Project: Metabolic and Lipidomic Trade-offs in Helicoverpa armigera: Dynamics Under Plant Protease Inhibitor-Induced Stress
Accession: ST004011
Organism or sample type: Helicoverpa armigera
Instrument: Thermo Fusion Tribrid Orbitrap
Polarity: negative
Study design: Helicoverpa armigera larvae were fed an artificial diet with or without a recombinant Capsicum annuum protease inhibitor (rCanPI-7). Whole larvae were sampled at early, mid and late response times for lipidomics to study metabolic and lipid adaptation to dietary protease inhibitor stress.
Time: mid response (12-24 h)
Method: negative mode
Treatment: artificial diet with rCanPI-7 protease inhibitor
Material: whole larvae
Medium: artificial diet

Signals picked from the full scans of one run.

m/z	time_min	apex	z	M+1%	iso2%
710.830	17.35	3.0e4	-	-	-
497.139	17.35	1.6e4	-	-	-
973.752	17.35	9.6e3	-	-	-
870.771	17.35	9.5e3	-	-	-
774.802	17.38	7.6e4	-	-	-
511.886	17.38	4.5e4	-	-	-
976.767	17.38	4.2e4	1	50	-
811.813	17.38	2.8e4	-	-	-
671.822	17.38	1.8e4	-	-	-
758.334	17.38	1.3e4	-	-	-
874.787	17.38	1.3e4	-	-	-
528.854	17.38	1.1e4	-	-	-
789.796	17.38	1.0e4	-	-	-
579.874	17.41	5.2e4	-	-	-
709.832	17.41	3.3e4	-	-	-
1182.728	17.41	1.3e4	-	-	-
938.758	17.41	9.5e3	-	-	-
700.801	17.41	8.9e3	-	-	-
689.348	17.44	1.3e4	-	-	-
813.811	17.44	1.2e4	-	-	-
787.313	17.44	9.2e3	-	-	-
846.309	17.44	8.9e3	-	-	-
673.877	17.47	4.4e4	-	-	-
462.960	17.47	1.4e4	-	-	-
571.499	17.47	1.2e4	-	-	-
573.857	17.47	1.2e4	-	-	-
676.836	17.50	3.0e4	1	40	-
744.824	17.50	2.8e4	1	59	-
641.844	17.50	2.6e4	-	-	-
913.795	17.50	2.4e4	1	89	-
642.843	17.50	2.3e4	-	-	-
806.799	17.50	1.7e4	-	-	-
859.316	17.50	1.5e4	-	-	-
877.841	17.50	1.3e4	-	-	-
647.360	17.50	1.2e4	-	-	-
655.354	17.50	1.2e4	-	-	-
1131.265	17.50	1.1e4	-	-	-
945.829	17.50	1.0e4	-	-	-
1006.746	17.50	9.3e3	-	-	-
612.865	17.53	3.9e4	-	-	-
